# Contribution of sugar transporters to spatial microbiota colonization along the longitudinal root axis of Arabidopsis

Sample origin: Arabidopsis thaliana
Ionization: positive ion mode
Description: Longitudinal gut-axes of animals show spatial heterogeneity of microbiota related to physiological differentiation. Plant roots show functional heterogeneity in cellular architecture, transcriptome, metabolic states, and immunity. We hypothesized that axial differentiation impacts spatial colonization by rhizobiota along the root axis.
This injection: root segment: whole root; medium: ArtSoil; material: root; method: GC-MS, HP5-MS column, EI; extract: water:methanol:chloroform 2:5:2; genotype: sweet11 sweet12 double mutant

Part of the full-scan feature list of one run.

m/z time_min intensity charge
240.0 12.90 2.9e3 -
239.0 12.90 2.8e3 -
85.0 12.90 1.9e4 -
109.1 12.90 1.0e4 -
72.1 12.90 7.9e3 -
216.1 12.90 7.1e3 -
211.1 12.90 6.9e3 -
98.0 12.90 6.4e3 -
188.0 12.90 6.2e3 -
255.1 12.90 4.2e3 -
86.0 12.90 3.5e3 -
169.1 12.90 3.5e3 -
118.0 12.90 2.6e3 -
226.0 12.90 2.5e3 -
232.1 12.90 1.3e4 1
117.0 12.90 9.2e3 -
183.0 12.90 8.3e3 -
316.1 12.90 5.8e3 1
144.1 12.90 5.3e3 -
114.1 12.90 4.5e3 -
99.0 12.90 4.3e3 -
301.1 12.90 4.3e3 -
273.1 12.90 4.2e3 -
202.1 12.90 3.1e3 -
279.1 12.90 2.8e3 1
197.0 12.90 2.6e3 -
110.0 12.91 6.0e3 -
190.0 12.91 3.1e3 -
203.0 12.91 2.8e3 -
129.0 12.91 1.9e4 -
221.1 12.91 7.9e3 -
292.2 12.92 1.3e4 1
306.1 12.92 6.8e3 -
288.1 12.92 5.9e3 1
307.1 12.92 2.8e3 -
165.0 12.92 2.6e3 -
244.1 12.92 2.6e3 -
275.1 12.92 1.1e4 1
97.1 12.96 1.8e4 -
161.0 12.96 3.7e3 -
137.0 12.96 3.1e3 -
81.0 12.96 2.6e3 -
160.0 12.96 1.4e4 -
189.0 12.96 8.4e3 -
231.1 12.96 8.3e3 -
99.1 12.96 5.0e3 -
123.1 12.96 3.7e3 -
82.1 12.96 3.4e3 -
179.1 12.96 2.6e3 -
230.1 12.97 1.5e4 -
102.0 12.97 1.2e4 -
128.1 12.97 1.0e4 -
321.1 12.97 7.1e3 1
257.1 12.97 4.9e3 -
144.1 12.97 4.6e3 -
259.1 12.97 4.4e3 -
143.0 12.97 4.1e3 -
98.0 12.97 3.5e3 -
154.0 12.97 3.3e3 -
162.1 12.97 3.2e3 -
96.0 12.97 2.7e3 -
111.0 12.97 2.5e3 -
362.2 12.97 1.4e4 1
258.1 12.97 6.4e3 -
191.1 12.97 4.7e3 -
167.0 12.97 2.7e3 -
245.1 12.98 5.7e3 -
232.1 12.98 5.5e3 -
204.0 12.98 4.6e3 -
345.1 12.99 6.0e3 1
255.1 12.99 4.8e3 -
309.1 12.99 6.9e3 1
145.0 12.99 2.8e3 -
319.1 13.00 3.6e3 -
307.1 13.00 3.8e3 1
113.0 13.02 7.3e3 -
100.1 13.02 2.4e4 -
114.1 13.02 6.4e3 -
86.0 13.02 3.6e3 -
143.0 13.03 7.0e3 -
101.0 13.03 5.6e3 -
116.0 13.03 5.5e3 -
190.0 13.03 4.3e3 -
81.0 13.03 3.0e3 -
191.1 13.04 2.3e4 1
129.0 13.04 2.1e4 -
189.1 13.04 1.7e4 -
103.0 13.04 1.3e4 1
243.1 13.04 8.4e3 -
117.0 13.04 7.9e3 -
161.0 13.04 5.4e3 1
171.0 13.04 5.3e3 -
142.0 13.04 4.7e3 -
317.1 13.04 4.1e3 1
245.1 13.04 3.7e3 -
332.1 13.04 2.9e3 -
133.0 13.04 1.1e4 -
203.1 13.05 2.7e3 -
244.1 13.05 6.1e3 -
115.0 13.05 4.3e3 -
128.1 13.05 8.8e3 -
272.1 13.05 3.5e3 -
170.0 13.05 3.1e3 -
362.1 13.05 3.4e3 -
70.0 13.06 4.0e3 -
242.1 13.06 9.1e3 -
146.1 13.07 3.8e3 -
355.1 13.07 3.0e3 1
207.0 13.08 1.7e4 1
295.1 13.08 1.5e4 1
281.1 13.08 1.1e4 1
369.1 13.08 6.9e3 1
341.0 13.08 6.0e3 1
326.9 13.08 2.8e3 1
156.1 13.09 7.2e3 -
173.1 13.09 5.9e3 -
157.0 13.09 4.5e3 -
269.1 13.09 3.5e3 -
197.1 13.14 3.9e3 -
146.2 13.16 3.7e3 -
416.1 13.18 2.6e3 1
299.0 13.22 4.1e3 1
190.1 13.25 2.0e4 -
304.1 13.25 1.3e4 -
305.1 13.25 8.9e3 -
202.1 13.25 8.6e3 -
213.1 13.25 3.0e3 -
345.2 13.25 1.6e4 -
139.1 13.25 1.5e4 -
211.1 13.25 1.5e4 -
113.0 13.25 1.4e4 -
329.1 13.25 1.3e4 -
230.1 13.25 1.2e4 -
301.2 13.25 1.1e4 -
200.1 13.25 1.1e4 -
419.2 13.25 1.1e4 1
221.1 13.25 1.0e4 1
245.1 13.25 1.0e4 -
158.0 13.25 9.5e3 -
278.1 13.25 8.8e3 -
143.0 13.25 8.4e3 -
112.0 13.25 6.7e3 -
288.1 13.25 5.7e3 -
330.1 13.25 5.6e3 -
255.1 13.25 5.4e3 -
212.1 13.25 4.9e3 -
347.1 13.25 4.8e3 1
246.1 13.25 4.4e3 -
215.1 13.25 4.2e3 -
201.1 13.25 4.2e3 -
84.0 13.25 4.0e3 -
257.1 13.25 3.7e3 -
256.1 13.25 2.7e3 -
277.1 13.26 2.3e4 -
100.0 13.26 2.2e4 -
243.1 13.26 2.1e4 -
344.2 13.26 2.1e4 -
332.1 13.26 2.0e4 -
115.0 13.26 1.1e4 -
291.1 13.26 1.0e4 1
72.1 13.26 9.9e3 -
114.0 13.26 9.3e3 -
132.0 13.26 9.2e3 -
346.2 13.26 8.4e3 -
306.1 13.26 8.1e3 -
434.2 13.26 7.9e3 1
244.1 13.26 7.9e3 -
333.1 13.26 7.7e3 -
214.1 13.26 7.6e3 -
422.2 13.26 7.3e3 1
140.0 13.26 7.0e3 -
260.1 13.26 6.3e3 1
159.0 13.26 5.5e3 -
231.1 13.26 5.5e3 -
119.0 13.26 5.1e3 -
279.1 13.26 5.0e3 1
302.1 13.26 4.9e3 -
163.0 13.26 4.2e3 1
135.0 13.26 4.1e3 -
331.1 13.26 4.1e3 -
334.1 13.26 3.7e3 1
141.0 13.26 3.7e3 -
177.0 13.26 3.5e3 1
395.2 13.26 3.3e3 -
98.0 13.26 3.1e3 -
151.0 13.26 2.8e3 -
271.1 13.26 2.7e3 -
145.1 13.26 7.8e3 -
144.0 13.26 6.0e3 -
170.0 13.26 4.1e3 -
61.0 13.26 3.1e3 -
176.0 13.26 2.6e3 -
116.0 13.26 2.1e4 -
76.0 13.26 1.9e4 -
89.0 13.26 1.8e4 -
78.0 13.26 1.3e4 -
153.0 13.26 1.0e4 -
175.1 13.26 7.5e3 -
88.0 13.26 6.7e3 -
99.0 13.26 5.7e3 -
87.0 13.26 5.1e3 -
161.0 13.26 5.0e3 -
118.1 13.27 1.3e4 -
185.1 13.27 1.2e4 -
93.0 13.27 1.1e4 -
142.0 13.27 8.9e3 -
63.0 13.27 8.2e3 -
90.0 13.27 5.1e3 -
62.0 13.27 4.3e3 -
160.1 13.27 1.1e4 -
91.0 13.27 9.9e3 -
64.1 13.27 4.6e3 -
86.0 13.27 3.6e3 -
65.0 13.27 3.1e3 -
262.1 13.28 3.3e3 -
257.1 13.30 3.2e3 -
271.2 13.37 2.5e3 -
295.1 13.38 5.2e3 -
305.1 13.39 4.8e3 -
205.1 13.42 9.7e3 1
217.1 13.42 8.2e3 -
394.2 13.42 2.9e3 1
161.0 13.42 4.3e3 1
117.1 13.43 2.1e4 1
116.0 13.43 1.0e4 -
259.1 13.48 1.3e4 1
349.2 13.48 1.1e4 1
186.1 13.51 1.3e4 -
187.0 13.51 4.0e3 -
307.1 13.52 2.0e4 1
335.1 13.52 8.8e3 1
277.1 13.52 6.0e3 -
319.1 13.52 2.0e4 1
334.1 13.52 1.8e4 -
189.0 13.52 1.6e4 -
191.1 13.52 1.2e4 -
305.1 13.52 8.4e3 -
393.2 13.52 7.5e3 -
306.1 13.52 5.4e3 -
511.3 13.52 5.1e3 1
322.1 13.52 4.9e3 1
421.2 13.52 3.4e3 1
379.1 13.52 2.8e3 -
394.2 13.52 2.3e4 1
117.0 13.52 1.9e4 -
266.0 13.52 5.4e3 1
225.0 13.53 4.2e3 -
315.1 13.53 2.1e4 1
445.2 13.53 1.6e4 1
370.1 13.53 1.5e4 1
211.0 13.53 1.2e4 -
341.1 13.53 7.7e3 1
328.1 13.53 6.4e3 -
241.1 13.53 5.2e3 -
314.0 13.53 4.1e3 -
285.0 13.53 4.1e3 1
387.1 13.53 8.3e3 1
256.0 13.53 8.2e3 -
373.1 13.53 5.1e3 1
389.1 13.53 4.2e3 1
212.0 13.55 3.4e3 -
146.1 13.56 2.0e4 -
144.1 13.56 1.3e4 -
84.0 13.56 1.2e4 -
102.0 13.56 9.0e3 -
174.0 13.56 8.3e3 -
61.0 13.56 7.8e3 1
141.1 13.56 7.3e3 -
98.0 13.56 6.3e3 -
70.0 13.56 5.5e3 -
162.1 13.56 4.4e3 -
151.0 13.56 3.4e3 -
161.0 13.56 3.1e3 -
240.0 13.56 2.7e3 -
82.0 13.56 2.6e3 -
244.1 13.56 2.4e4 -
72.1 13.56 2.1e4 -
228.1 13.56 2.1e4 -
272.1 13.56 2.0e4 -
258.1 13.56 1.7e4 -
83.1 13.56 1.6e4 -
140.1 13.56 1.6e4 -
101.0 13.56 1.5e4 -
231.1 13.56 1.5e4 -
113.0 13.56 1.5e4 -
344.2 13.56 1.4e4 -
173.1 13.56 1.4e4 -
172.1 13.56 1.4e4 -
112.0 13.56 1.2e4 -
202.1 13.56 7.8e3 -
86.0 13.56 7.4e3 -
167.0 13.56 7.1e3 -
85.1 13.56 6.8e3 -
183.1 13.56 6.4e3 -
214.0 13.56 6.0e3 -
118.0 13.56 5.8e3 -
135.0 13.56 5.8e3 -
190.0 13.56 5.4e3 -
99.1 13.56 5.1e3 -
153.1 13.56 5.0e3 -
160.0 13.56 4.9e3 -
119.0 13.56 4.8e3 -
71.1 13.56 4.6e3 -
89.0 13.56 4.5e3 -
90.1 13.56 4.4e3 -
329.1 13.56 4.1e3 -
175.0 13.56 3.7e3 -
176.0 13.56 3.5e3 -
239.0 13.56 3.4e3 -
168.0 13.56 3.0e3 -
304.1 13.56 3.0e3 -
110.0 13.56 2.9e3 -
260.0 13.56 2.6e3 -
221.1 13.56 1.3e4 1
291.1 13.56 1.1e4 -
134.0 13.56 1.1e4 -
345.1 13.56 6.9e3 -
213.1 13.56 6.0e3 -
200.0 13.56 5.9e3 -
87.0 13.56 4.1e3 -
185.0 13.56 2.9e3 -
201.0 13.56 2.7e3 -
163.1 13.57 5.2e3 -
91.0 13.57 4.1e3 -
271.1 13.57 3.4e3 -
187.0 13.57 3.2e3 -
143.0 13.57 1.0e4 -
105.0 13.57 5.5e3 -
317.1 13.57 5.1e3 -
215.1 13.57 4.3e3 -
346.1 13.57 3.6e3 -
169.0 13.57 1.0e4 -
331.1 13.57 5.8e3 -
318.1 13.57 4.7e3 -
255.1 13.57 4.1e3 -
177.0 13.57 3.1e3 -
170.0 13.57 2.7e3 -
81.0 13.57 2.6e3 -
309.1 13.59 5.6e3 1
333.1 13.62 7.7e3 1
307.1 13.62 6.9e3 1
277.1 13.62 4.3e3 -
146.1 13.64 4.1e3 -
152.0 13.65 7.6e3 -
221.1 13.68 5.6e3 1
317.1 13.68 5.5e3 1
201.1 13.68 4.5e3 -
295.1 13.69 1.4e4 1
251.0 13.69 3.1e3 -
220.0 13.69 3.0e3 -
247.1 13.69 8.4e3 1
189.0 13.69 5.0e3 -
188.0 13.70 5.1e3 -
333.1 13.70 4.6e3 1
172.0 13.70 2.7e3 -
294.1 13.70 2.5e3 -
299.1 13.70 9.1e3 1
174.1 13.72 3.3e3 -
276.1 13.74 4.1e3 -
305.1 13.74 3.5e3 -
292.1 13.75 1.6e4 -
307.1 13.75 4.3e3 1
293.1 13.75 5.6e3 -
277.1 13.75 2.7e3 -
118.0 13.79 1.0e4 -
204.0 13.79 5.0e3 -
280.1 13.80 6.6e3 -
309.1 13.80 6.1e3 1
281.1 13.80 3.0e3 -
119.0 13.81 3.4e3 -
65.0 13.82 4.5e3 -
121.0 13.82 2.3e4 1
120.0 13.82 2.1e4 -
107.0 13.82 4.5e3 -
91.0 13.83 9.0e3 -
93.0 13.83 7.1e3 -
94.0 13.83 4.6e3 -
228.1 13.84 3.9e3 -
133.0 13.84 1.0e4 -
186.0 13.84 2.9e3 -
128.1 13.84 1.8e4 -
244.1 13.84 1.8e4 1
129.0 13.84 6.7e3 -
218.1 13.84 5.6e3 -
115.0 13.84 4.4e3 -
156.0 13.84 3.7e3 -
219.1 13.84 3.5e3 -
82.0 13.84 3.4e3 -
116.0 13.84 3.1e3 -
216.0 13.84 2.8e3 -
174.0 13.84 2.6e3 -
258.1 13.85 1.1e4 1
172.1 13.85 6.8e3 -
451.2 13.85 3.3e3 1
346.1 13.85 2.8e3 1
154.1 13.85 2.6e3 -
392.2 13.85 8.4e3 1
302.1 13.85 6.0e3 1
276.1 13.85 3.4e3 -
205.1 13.86 5.9e3 -
